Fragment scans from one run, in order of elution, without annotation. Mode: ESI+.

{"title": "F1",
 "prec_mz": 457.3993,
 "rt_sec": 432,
 "peaks": [[121.014, 100], [137.009, 64], [153.004, 36], [123.118, 21], [171.014, 19], [455.261, 18], [455.295, 15], [169.123, 15], [151.113, 14], [122.015, 13], [109.102, 12], [133.101, 12], [118.998, 11], [155.020, 10], [123.010, 10], [81.069, 9], [138.009, 7], [263.143, 6], [139.005, 6], [104.982, 6], [221.103, 5], [107.085, 5], [154.004, 5], [122.994, 5], [239.110, 5], [439.303, 4], [205.107, 4], [139.025, 4], [173.010, 4], [440.296, 4], [105.070, 3], [95.085, 3], [138.987, 3], [326.686, 3], [454.292, 3], [109.066, 3]]}

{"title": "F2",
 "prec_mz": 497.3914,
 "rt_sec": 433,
 "peaks": [[345.220, 100], [137.009, 77], [336.215, 54], [121.014, 48], [345.721, 47], [153.004, 31], [346.220, 23], [171.014, 22], [337.221, 18], [336.717, 18], [339.234, 17], [273.170, 16], [239.113, 15], [465.323, 15], [229.096, 15], [481.316, 14], [381.182, 13], [155.016, 12], [334.672, 12], [334.169, 12], [327.271, 11], [210.128, 11], [205.110, 10], [483.320, 10], [345.159, 10], [238.966, 10], [201.128, 10], [122.012, 9], [138.010, 9], [221.103, 9], [238.101, 8], [363.168, 8], [223.118, 8], [383.227, 8], [337.713, 7], [495.307, 7]]}

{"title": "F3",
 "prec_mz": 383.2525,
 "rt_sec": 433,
 "peaks": [[381.329, 100], [111.037, 86], [129.048, 70], [145.043, 35], [137.011, 27], [383.247, 22], [127.030, 22], [347.291, 21], [153.002, 19], [171.015, 18], [193.017, 17], [179.000, 16], [118.999, 15], [229.000, 14], [365.296, 14], [194.995, 13], [169.034, 13], [381.178, 12], [211.044, 11], [155.018, 11], [131.028, 11], [112.038, 10], [208.960, 9], [381.258, 9], [364.324, 8], [121.016, 8], [366.298, 8], [180.010, 7], [209.016, 7], [330.735, 7], [95.007, 7], [150.046, 7], [374.223, 6], [349.218, 6], [119.087, 6], [149.053, 6]]}

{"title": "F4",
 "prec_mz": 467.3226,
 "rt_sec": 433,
 "peaks": [[314.211, 100], [465.282, 74], [326.186, 67], [314.712, 64], [323.216, 55], [315.218, 49], [239.113, 47], [433.297, 38], [221.103, 37], [323.718, 32], [153.003, 30], [326.684, 30], [327.182, 25], [171.014, 23], [263.143, 22], [137.009, 21], [306.213, 17], [321.166, 15], [318.199, 15], [324.725, 14], [307.212, 14], [335.188, 13], [324.214, 13], [316.217, 12], [272.148, 12], [310.209, 11], [194.996, 10], [434.302, 10], [381.181, 9], [309.698, 9], [217.078, 9], [245.132, 9], [179.000, 9], [325.222, 8], [254.142, 8], [309.209, 8]]}

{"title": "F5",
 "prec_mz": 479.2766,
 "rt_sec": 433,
 "peaks": [[326.184, 100], [263.142, 85], [419.240, 59], [326.686, 52], [311.146, 32], [327.184, 31], [191.104, 30], [272.147, 29], [254.135, 24], [245.131, 24], [221.096, 22], [420.244, 17], [264.141, 17], [359.220, 14], [230.101, 14], [335.189, 14], [251.126, 11], [121.014, 10], [327.684, 10], [137.007, 9], [123.117, 9], [203.084, 9], [151.112, 8], [317.179, 8], [335.691, 7], [188.054, 7], [292.134, 7], [212.090, 7], [255.136, 7], [317.680, 6], [109.101, 6], [246.130, 6], [301.142, 6], [179.048, 6], [169.121, 5], [381.178, 5]]}

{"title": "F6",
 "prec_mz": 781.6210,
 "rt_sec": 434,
 "peaks": [[475.398, 100], [307.211, 91], [476.401, 46], [289.201, 46], [457.387, 34], [601.483, 27], [473.290, 20], [308.214, 18], [205.108, 16], [602.484, 15], [391.306, 15], [477.398, 15], [290.203, 14], [458.392, 14], [223.119, 13], [433.294, 10], [239.113, 10], [309.211, 9], [221.102, 8], [121.013, 7], [603.487, 7], [474.292, 5], [305.246, 5], [479.260, 5], [291.200, 5], [206.108, 4], [153.004, 4], [137.010, 4], [224.119, 4], [392.306, 4], [475.288, 4], [459.396, 4], [434.297, 4], [767.618, 4], [367.261, 4], [307.257, 4]]}

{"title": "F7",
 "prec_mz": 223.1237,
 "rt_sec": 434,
 "peaks": [[118.998, 100], [137.008, 93], [75.026, 46], [153.003, 38], [116.909, 23], [171.015, 23], [155.019, 18], [158.930, 17], [121.014, 16], [72.937, 16], [123.993, 16], [154.001, 15], [166.946, 14], [139.004, 13], [138.991, 13], [168.928, 12], [96.976, 12], [87.970, 12], [122.993, 11], [119.999, 10], [104.985, 10], [113.964, 9], [148.933, 9], [138.007, 9], [178.920, 8], [144.916, 8], [151.025, 8], [157.934, 8], [88.968, 7], [132.908, 7], [156.022, 7], [175.945, 7], [114.983, 7], [186.936, 6], [114.953, 6], [184.957, 6]]}

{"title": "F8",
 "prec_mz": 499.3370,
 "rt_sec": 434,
 "peaks": [[345.220, 100], [345.721, 50], [497.307, 40], [483.331, 37], [346.221, 30], [239.113, 29], [465.320, 28], [334.170, 27], [336.215, 27], [337.219, 25], [497.378, 24], [338.228, 24], [334.672, 20], [137.009, 19], [347.233, 19], [221.101, 17], [121.013, 15], [481.317, 14], [475.398, 14], [153.005, 14], [339.231, 13], [171.015, 13], [346.723, 13], [484.332, 11], [335.171, 10], [336.717, 9], [391.308, 9], [467.335, 8], [321.225, 8], [326.185, 7], [263.233, 7], [223.117, 7], [338.729, 6], [482.315, 6], [245.227, 6], [466.323, 6]]}

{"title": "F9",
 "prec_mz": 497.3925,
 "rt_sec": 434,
 "peaks": [[345.221, 100], [137.009, 96], [153.004, 84], [336.216, 53], [121.013, 51], [345.720, 48], [171.015, 36], [336.712, 24], [337.215, 24], [155.019, 22], [221.102, 21], [465.319, 20], [346.220, 20], [381.180, 18], [481.315, 14], [239.113, 14], [339.228, 13], [138.009, 12], [321.224, 12], [327.270, 11], [334.170, 11], [346.723, 11], [133.102, 9], [273.172, 9], [363.173, 9], [119.002, 8], [220.091, 8], [123.012, 8], [210.128, 8], [345.159, 8], [139.007, 8], [282.173, 7], [355.219, 7], [495.272, 7], [229.094, 7], [315.181, 7]]}

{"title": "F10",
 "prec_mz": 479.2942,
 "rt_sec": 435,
 "peaks": [[326.185, 100], [326.686, 53], [327.185, 28], [263.142, 27], [327.685, 8], [272.147, 8], [335.190, 8], [254.137, 8], [419.239, 7], [245.132, 7], [264.142, 6], [328.182, 4], [335.690, 4], [317.180, 4], [336.191, 3], [311.149, 3], [292.136, 2], [191.105, 2]]}

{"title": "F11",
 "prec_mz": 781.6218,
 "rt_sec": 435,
 "peaks": [[475.399, 100], [307.212, 85], [476.400, 46], [289.202, 36], [457.387, 34], [601.483, 28], [205.108, 21], [223.117, 19], [308.214, 19], [602.486, 16], [473.288, 16], [477.400, 15], [391.305, 12], [458.389, 12], [433.295, 10], [474.290, 9], [290.203, 9], [603.489, 9], [239.114, 8], [221.104, 7], [121.014, 7], [309.210, 7], [137.008, 6], [373.293, 6], [434.301, 5], [307.258, 5], [305.245, 5], [153.004, 4], [459.389, 4], [475.287, 4], [194.997, 4], [367.265, 4], [392.308, 3], [224.119, 3], [529.356, 3], [767.618, 3]]}

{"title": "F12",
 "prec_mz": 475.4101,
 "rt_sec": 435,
 "peaks": [[326.185, 100], [263.142, 95], [121.014, 82], [137.008, 76], [153.003, 44], [272.149, 33], [326.686, 33], [221.097, 29], [245.133, 24], [179.001, 23], [254.138, 23], [171.013, 22], [118.998, 18], [138.009, 18], [335.188, 14], [230.102, 14], [164.985, 13], [205.107, 12], [194.998, 12], [292.136, 12], [419.237, 11], [154.004, 10], [203.089, 10], [212.091, 10], [345.157, 10], [363.172, 10], [264.137, 9], [327.185, 9], [473.292, 9], [179.047, 9], [123.010, 8], [122.015, 8], [381.180, 8], [317.178, 8], [155.003, 8], [139.007, 8]]}

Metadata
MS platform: maXis
Run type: blank
Title: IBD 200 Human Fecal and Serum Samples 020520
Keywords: human, fecal, IBD
